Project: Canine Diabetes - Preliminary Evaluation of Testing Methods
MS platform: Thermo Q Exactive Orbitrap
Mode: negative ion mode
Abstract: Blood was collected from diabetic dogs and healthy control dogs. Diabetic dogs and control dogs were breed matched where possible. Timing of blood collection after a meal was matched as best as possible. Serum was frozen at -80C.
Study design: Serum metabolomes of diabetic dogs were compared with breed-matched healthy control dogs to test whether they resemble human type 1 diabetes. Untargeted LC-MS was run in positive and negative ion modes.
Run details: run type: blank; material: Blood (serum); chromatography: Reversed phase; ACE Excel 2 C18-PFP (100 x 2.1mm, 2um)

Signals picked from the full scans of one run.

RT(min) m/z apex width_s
17.02 200.0578 1.8e5 3
17.02 164.0341 1.7e5 3
17.02 136.0152 1.7e5 4
17.02 84.0217 1.7e5 3
17.02 164.0465 1.5e5 4
17.02 151.0261 1.4e5 3
17.02 173.0350 1.3e5 2
17.02 187.0739 1.3e5 2
17.02 213.0894 1.2e5 3
17.02 96.0088 1.2e5 3
17.02 148.0274 1.2e5 2
17.02 190.0735 1.1e5 2
17.02 213.0530 1.1e5 2
17.02 198.0422 1.1e5 3
17.02 81.0453 1.1e5 3
17.02 152.0464 1.1e5 3
17.02 181.0397 1.0e5 4
17.02 181.0272 9.9e4 3
17.02 189.0419 9.1e4 4
17.02 169.0278 8.9e4 4
17.02 201.0531 8.7e4 2
17.02 189.0659 8.4e4 3
17.02 222.0535 7.6e4 3
17.02 150.0425 7.4e4 2
17.02 186.0665 6.9e4 3
17.02 236.0691 6.8e4 3
17.02 212.0811 6.7e4 2
17.02 193.0391 5.9e4 2
17.02 216.0528 5.0e4 3
17.02 240.1005 4.9e4 1
17.02 224.0804 4.4e4 1
17.02 178.0497 4.1e4 2
17.02 137.0594 3.9e4 2
17.02 198.0536 3.9e4 3
17.02 229.0844 3.9e4 2
17.02 209.0690 3.7e4 2
17.02 175.0383 3.2e4 3
17.03 80.0249 3.0e5 4
17.03 93.0328 2.5e5 4
17.03 155.0238 2.4e5 5
17.03 175.0624 2.3e5 4
17.03 121.0157 2.1e5 4
17.03 171.0313 1.9e5 3
17.03 198.0785 1.8e5 4
17.03 181.0519 1.7e5 3
17.03 165.0205 1.7e5 2
17.03 162.0427 1.5e5 3
17.03 177.0417 1.5e5 3
17.03 180.0316 1.5e5 3
17.03 187.0503 1.5e5 3
17.03 160.0269 1.4e5 2
17.03 185.0470 1.4e5 3
17.03 159.0431 1.4e5 3
17.03 196.0507 1.2e5 4
17.03 208.0626 1.1e5 2
17.03 187.0625 1.0e5 3
17.03 140.0132 1.0e5 2
17.03 207.0426 9.2e4 2
17.03 179.0362 8.6e4 2
17.03 238.0844 8.6e4 3
17.03 182.0350 8.3e4 3
17.03 210.0536 8.0e4 3
17.03 183.0313 8.0e4 2
17.03 167.0240 7.7e4 2
17.03 210.0784 7.0e4 4
17.03 221.0582 6.9e4 4
17.03 199.0375 6.4e4 1
17.03 194.0347 6.3e4 2
17.03 151.0390 6.1e4 2
17.03 191.0576 6.1e4 3
17.03 79.0058 5.5e4 2
17.03 138.0097 5.5e4 2
17.03 112.0277 5.2e4 2
17.03 193.0268 5.0e4 2
17.03 201.0655 5.0e4 3
17.03 179.0238 4.7e4 2
17.03 225.0532 4.5e4 2
17.03 223.0623 3.9e4 1
17.03 185.0832 3.9e4 4
17.03 207.0543 3.9e4 2
17.03 138.0672 3.9e4 2
17.03 200.0941 3.8e4 3
17.03 237.0772 3.8e4 2
17.03 237.0893 3.8e4 2
17.03 252.1002 3.7e4 2
17.03 176.0464 3.6e4 2
17.03 121.0044 2.7e5 5
17.03 93.0199 2.5e5 5
17.03 209.0581 2.2e5 4
17.03 185.0715 1.9e5 4
17.03 194.0471 1.6e5 3
17.03 223.0738 1.5e5 4
17.03 77.0139 1.1e5 6
17.03 98.0245 8.1e4 7
17.03 185.0345 6.7e4 3
17.03 163.0388 6.1e4 5
17.03 173.0832 6.1e4 3
17.03 76.0061 5.4e4 5
17.03 192.0528 4.6e4 2
17.03 202.0371 4.2e4 2
17.03 166.0261 4.2e4 2
17.03 139.0389 3.9e4 2
17.03 203.0577 3.5e4 3
17.03 168.0441 2.4e5 5
17.03 113.0145 2.4e5 3
17.03 154.0411 1.6e5 3
17.03 135.0202 1.3e5 4
17.03 148.0153 9.2e4 5
17.03 208.0503 6.3e4 3
17.03 206.0471 5.9e4 2
17.03 191.0364 5.2e4 2
17.03 126.0224 4.6e4 1
17.03 152.0127 4.3e4 2
17.03 78.0092 3.5e4 1
17.03 112.0068 3.4e4 2
17.04 125.0356 2.9e5 5
17.04 127.0180 2.5e5 3
17.04 102.0222 1.8e5 4
17.04 98.0119 1.5e5 5
17.04 137.0356 1.4e5 5
17.04 198.0664 1.2e5 3
17.04 78.9183 9.4e4 1
17.04 126.0100 8.8e4 3
17.04 192.0317 6.9e4 2
17.04 153.0334 6.9e4 2
17.04 175.0262 6.1e4 3
17.04 94.0294 5.2e4 3
17.04 166.0409 4.9e4 2
17.04 222.0656 4.6e4 2
17.04 189.0533 4.5e4 2
17.04 180.0440 4.5e4 1
17.04 210.0427 4.5e4 2
17.04 152.0253 3.6e4 1
17.04 220.0628 3.4e4 2
17.04 164.0259 3.3e4 2
17.04 195.0675 3.3e4 2
17.04 80.9744 2.0e5 11
17.04 80.9163 7.4e4 2
17.04 212.0578 5.9e4 2
17.04 193.0519 3.7e4 3
17.04 139.0302 3.6e4 1
17.04 210.0660 1.2e5 4
17.04 81.0045 3.5e4 3
17.05 152.9393 4.9e4 1
17.05 81.0089 3.3e4 1
17.05 133.0601 8.5e4 3
17.05 160.0707 7.5e4 4
17.05 173.0653 5.6e4 3
17.05 171.9339 3.4e4 3
17.06 136.0278 6.5e4 7
17.06 131.0749 4.9e4 2
17.06 154.0160 3.2e4 4
17.06 115.0176 9.8e4 6
17.06 235.0738 4.1e4 1
17.07 195.0552 7.3e4 5
17.07 88.0063 2.6e5 6
17.08 110.0121 7.3e4 6
17.08 122.0122 4.0e4 7
17.08 78.0218 2.6e5 6
17.09 87.0195 1.1e5 5
17.09 83.0008 6.1e4 5
17.09 112.0151 5.9e4 6
17.09 98.9753 3.6e4 5
17.09 109.9995 3.1e4 9
17.10 114.0068 9.6e4 6
17.13 115.0513 4.0e4 9
17.25 83.9961 9.4e4 5
17.27 83.9961 1.2e5 2
17.34 83.9961 8.6e4 12
